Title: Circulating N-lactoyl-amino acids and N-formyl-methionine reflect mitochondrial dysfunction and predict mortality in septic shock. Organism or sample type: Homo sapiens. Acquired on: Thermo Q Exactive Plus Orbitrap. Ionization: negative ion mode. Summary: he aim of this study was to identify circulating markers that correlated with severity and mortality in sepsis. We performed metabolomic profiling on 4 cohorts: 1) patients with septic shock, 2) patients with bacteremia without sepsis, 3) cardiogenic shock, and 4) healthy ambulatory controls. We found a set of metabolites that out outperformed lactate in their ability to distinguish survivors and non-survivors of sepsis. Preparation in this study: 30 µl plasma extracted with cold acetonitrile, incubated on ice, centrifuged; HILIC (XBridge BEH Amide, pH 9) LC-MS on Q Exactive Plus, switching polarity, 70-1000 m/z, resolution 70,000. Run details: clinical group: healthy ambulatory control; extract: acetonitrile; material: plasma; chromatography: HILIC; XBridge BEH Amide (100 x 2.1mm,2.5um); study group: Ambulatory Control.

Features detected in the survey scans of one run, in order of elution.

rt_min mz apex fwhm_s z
2.60 109.030 3.6e4 17 -
2.60 292.060 3.2e4 8 -
2.62 331.177 4.2e5 11 1
2.62 293.176 2.0e5 15 1
2.62 143.035 1.2e5 15 -
2.62 189.113 1.1e5 11 -
2.62 139.007 1.0e5 13 -
2.62 230.013 9.4e4 13 -
2.62 173.046 9.2e4 19 -
2.62 158.950 9.0e4 9 -
2.62 158.046 8.8e4 13 -
2.62 115.945 8.3e4 9 -
2.62 182.032 7.7e4 15 -
2.62 245.093 7.6e4 13 -
2.62 220.945 7.6e4 10 -
2.62 253.108 7.6e4 13 -
2.62 114.934 7.1e4 15 -
2.62 499.292 7.0e4 20 -
2.62 185.082 7.0e4 11 -
2.62 323.223 6.3e4 11 -
2.62 127.077 6.2e4 10 -
2.62 128.010 5.9e4 11 -
2.62 270.943 4.8e4 15 -
2.62 316.167 4.3e4 11 -
2.62 271.083 4.1e4 9 -
2.62 90.028 3.9e4 20 -
2.62 126.056 3.6e4 27 -
2.62 123.045 3.5e4 34 -
2.62 325.185 3.5e4 9 -
2.62 228.932 3.4e4 14 -
2.62 142.996 3.3e4 15 -
2.62 172.040 3.2e4 9 -
2.62 96.960 3.2e4 18 -
2.62 269.249 2.9e4 19 -
2.64 149.028 3.7e5 11 1
2.64 92.035 3.0e5 89 -
2.64 202.109 2.3e5 13 -
2.64 161.056 1.5e5 13 -
2.64 112.004 1.3e5 11 -
2.64 262.621 1.1e5 13 3
2.64 180.034 1.1e5 10 -
2.64 154.051 1.1e5 14 -
2.64 179.071 1.1e5 10 -
2.64 183.061 1.0e5 16 -
2.64 171.066 9.4e4 14 -
2.64 89.043 8.7e4 15 -
2.64 309.207 8.3e4 14 -
2.64 114.056 8.1e4 14 -
2.64 201.113 6.7e4 14 -
2.64 164.978 6.4e4 14 -
2.64 483.296 6.0e4 13 -
2.64 407.281 5.8e4 9 -
2.64 214.145 5.8e4 10 -
2.64 186.077 5.8e4 15 -
2.64 188.939 5.8e4 11 -
2.64 425.231 5.7e4 15 -
2.64 271.192 5.2e4 28 -
2.64 144.067 5.0e4 18 -
2.64 173.004 4.6e4 10 -
2.64 193.051 4.2e4 10 -
2.64 297.171 4.1e4 23 -
2.64 286.974 4.0e4 14 -
2.64 242.985 4.0e4 91 -
2.64 170.997 3.6e4 9 -
2.64 311.169 3.4e4 13 -
2.64 243.082 3.3e4 10 -
2.64 233.067 3.3e4 9 -
2.64 284.113 3.2e4 25 -
2.64 469.281 3.1e4 6 -
2.64 169.051 3.0e4 19 -
2.66 118.041 5.3e5 15 -
2.66 216.034 2.5e5 11 -
2.66 136.052 2.1e5 18 -
2.66 131.035 1.5e5 19 -
2.66 307.059 1.0e5 10 -
2.66 116.063 9.8e4 13 -
2.66 173.082 9.8e4 14 -
2.66 154.062 9.4e4 17 -
2.66 184.062 8.1e4 14 -
2.66 167.035 5.8e4 41 -
2.66 149.046 5.1e4 14 -
2.66 139.040 4.6e4 58 -
2.66 309.056 4.5e4 8 -
2.66 223.061 4.4e4 13 -
2.66 179.035 3.9e4 14 -
2.66 511.218 3.7e4 22 -
2.66 263.122 3.2e4 11 -
2.66 130.957 2.9e4 6 -
2.68 219.037 5.9e5 11 -
2.68 213.017 3.2e5 10 -
2.68 197.032 2.2e5 13 -
2.68 137.036 2.1e5 11 -
2.68 208.062 1.3e5 17 -
2.68 208.935 1.0e5 14 -
2.68 99.046 6.3e4 30 -
2.68 210.044 5.6e4 10 -
2.68 105.019 4.3e4 19 -
2.68 210.932 4.0e4 9 -
2.68 155.007 3.4e4 28 -
2.68 398.104 3.0e4 6 -
